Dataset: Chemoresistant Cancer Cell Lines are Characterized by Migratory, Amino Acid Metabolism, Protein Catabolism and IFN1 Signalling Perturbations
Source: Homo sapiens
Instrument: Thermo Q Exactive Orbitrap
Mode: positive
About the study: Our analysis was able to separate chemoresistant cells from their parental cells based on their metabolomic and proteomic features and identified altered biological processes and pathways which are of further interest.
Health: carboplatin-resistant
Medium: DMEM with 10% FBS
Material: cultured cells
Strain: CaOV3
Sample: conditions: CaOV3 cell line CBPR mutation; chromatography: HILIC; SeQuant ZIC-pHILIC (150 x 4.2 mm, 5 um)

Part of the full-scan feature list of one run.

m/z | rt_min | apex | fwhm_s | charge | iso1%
318.773 | 15.38 | 6.8e6 | 23 | - | -
376.732 | 15.38 | 6.0e6 | 23 | - | -
256.821 | 15.39 | 2.9e7 | 22 | - | -
140.904 | 15.39 | 2.5e7 | 24 | - | -
430.697 | 15.39 | 1.5e7 | 23 | - | -
258.818 | 15.39 | 1.4e7 | 23 | - | -
254.824 | 15.41 | 2.1e7 | 23 | - | -
138.907 | 15.42 | 3.6e7 | 24 | - | -
351.752 | 15.68 | 8.1e6 | 41 | 2 | 27
302.829 | 15.68 | 7.5e6 | 8 | - | -
184.074 | 15.70 | 3.0e7 | 19 | 1 | 5
475.326 | 15.70 | 2.3e7 | 38 | 1 | 24
147.077 | 15.70 | 1.2e7 | 42 | - | -
244.871 | 15.70 | 9.3e6 | 7 | - | -
304.826 | 15.70 | 7.3e6 | 7 | - | -
246.868 | 15.70 | 6.0e6 | 8 | - | -
701.493 | 15.71 | 7.5e6 | 38 | 1 | 40
249.157 | 15.71 | 7.0e6 | 13 | 1 | 13
284.863 | 15.71 | 6.6e6 | 6 | - | -
362.241 | 15.71 | 5.9e6 | 10 | 2 | 39
226.905 | 15.73 | 1.4e7 | 6 | - | -
186.912 | 15.73 | 1.2e7 | 7 | - | -
270.894 | 15.73 | 7.8e6 | 6 | - | -
292.876 | 15.74 | 1.5e7 | 6 | 1 | 4
354.877 | 15.74 | 6.2e6 | 6 | - | -
500.860 | 15.74 | 5.7e6 | 5 | 1 | 9
169.986 | 15.76 | 1.3e7 | 14 | - | -
128.954 | 15.78 | 2.5e8 | 26 | 1 | 1
126.022 | 15.78 | 1.4e7 | 14 | - | -
176.103 | 15.79 | 9.4e6 | 12 | - | -
209.979 | 15.79 | 7.8e6 | 10 | - | -
118.061 | 15.81 | 6.2e7 | 13 | 1 | 3
148.004 | 15.81 | 1.0e7 | 14 | - | -
234.077 | 15.81 | 7.9e6 | 31 | 1 | 8
331.932 | 15.82 | 9.3e6 | 11 | 1 | 5
265.960 | 15.82 | 5.8e6 | 10 | - | -
318.900 | 15.85 | 1.8e7 | 21 | - | -
159.996 | 15.85 | 9.2e6 | 12 | - | -
402.882 | 15.85 | 7.3e6 | 22 | - | -
168.946 | 15.87 | 5.7e7 | 24 | - | -
234.918 | 15.87 | 4.7e7 | 22 | - | -
380.900 | 15.87 | 1.5e7 | 21 | - | -
212.936 | 15.87 | 8.3e6 | 24 | - | -
252.928 | 15.87 | 8.1e6 | 22 | - | -
106.972 | 15.87 | 7.1e6 | 30 | - | -
296.918 | 15.88 | 2.1e7 | 22 | 1 | 5
106.050 | 15.88 | 1.7e7 | 12 | 1 | 5
526.884 | 15.88 | 1.5e7 | 20 | 1 | 9
340.882 | 15.88 | 1.3e7 | 21 | - | -
358.918 | 15.88 | 9.9e6 | 21 | - | -
274.935 | 15.88 | 6.8e6 | 24 | - | -
610.865 | 15.88 | 6.8e6 | 20 | - | -
548.866 | 15.91 | 7.7e6 | 20 | 1 | 13
464.883 | 15.91 | 7.7e6 | 20 | - | -
380.875 | 15.91 | 6.1e6 | 20 | - | -
274.910 | 15.93 | 2.3e7 | 22 | - | -
632.847 | 15.93 | 6.0e6 | 19 | - | -
192.033 | 15.96 | 2.8e7 | 18 | 1 | 7
351.250 | 16.00 | 1.9e7 | 40 | - | -
156.077 | 16.02 | 4.4e7 | 141 | 1 | 7
290.884 | 16.06 | 9.5e6 | 18 | - | -
334.874 | 16.06 | 7.9e6 | 18 | - | -
542.858 | 16.06 | 7.2e6 | 17 | - | -
356.856 | 16.08 | 6.7e6 | 16 | - | -
396.874 | 16.09 | 6.6e6 | 18 | 1 | 6
250.892 | 16.11 | 1.7e7 | 21 | - | -
312.892 | 16.11 | 8.6e6 | 19 | 1 | 6
184.920 | 16.14 | 2.2e7 | 22 | - | -
144.928 | 16.19 | 8.2e7 | 24 | 1 | 1
266.866 | 16.23 | 1.3e7 | 17 | - | -
328.866 | 16.23 | 6.4e6 | 17 | - | -
200.894 | 16.29 | 1.5e7 | 22 | - | -
282.840 | 16.37 | 9.7e6 | 21 | - | -
160.902 | 16.41 | 6.5e7 | 28 | 1 | 1
216.868 | 16.47 | 1.3e7 | 25 | - | -
360.814 | 16.49 | 6.4e6 | 31 | - | -
298.813 | 16.54 | 1.1e7 | 29 | - | -
138.920 | 16.70 | 5.7e6 | 87 | - | -
178.873 | 16.79 | 2.8e7 | 75 | - | -
232.842 | 16.79 | 1.2e7 | 62 | - | -
538.745 | 16.79 | 8.0e6 | 52 | - | -
276.832 | 16.81 | 1.4e7 | 67 | - | -
338.832 | 16.81 | 1.1e7 | 62 | - | -
438.788 | 16.81 | 9.3e6 | 56 | - | -
476.745 | 16.82 | 8.7e6 | 50 | - | -
94.930 | 16.84 | 4.2e7 | 90 | - | -
376.788 | 16.84 | 1.5e7 | 52 | - | -
176.875 | 16.85 | 1.3e8 | 75 | - | -
359.237 | 16.87 | 5.8e6 | 129 | - | -
314.787 | 16.88 | 1.5e7 | 54 | 1 | 3
638.701 | 16.88 | 1.1e7 | 47 | - | -
96.928 | 16.94 | 7.7e6 | 46 | - | -
337.172 | 16.96 | 9.8e7 | 14 | 1 | 14
309.166 | 16.96 | 7.1e6 | 15 | - | -
223.075 | 16.97 | 7.9e6 | 13 | 1 | 8
96.928 | 17.19 | 6.5e6 | 49 | - | -
343.054 | 17.22 | 4.8e7 | 12 | 1 | 13
305.098 | 17.22 | 4.0e7 | 13 | 1 | 12
491.300 | 17.26 | 1.1e7 | 101 | - | -
219.027 | 17.28 | 6.3e6 | 14 | - | -
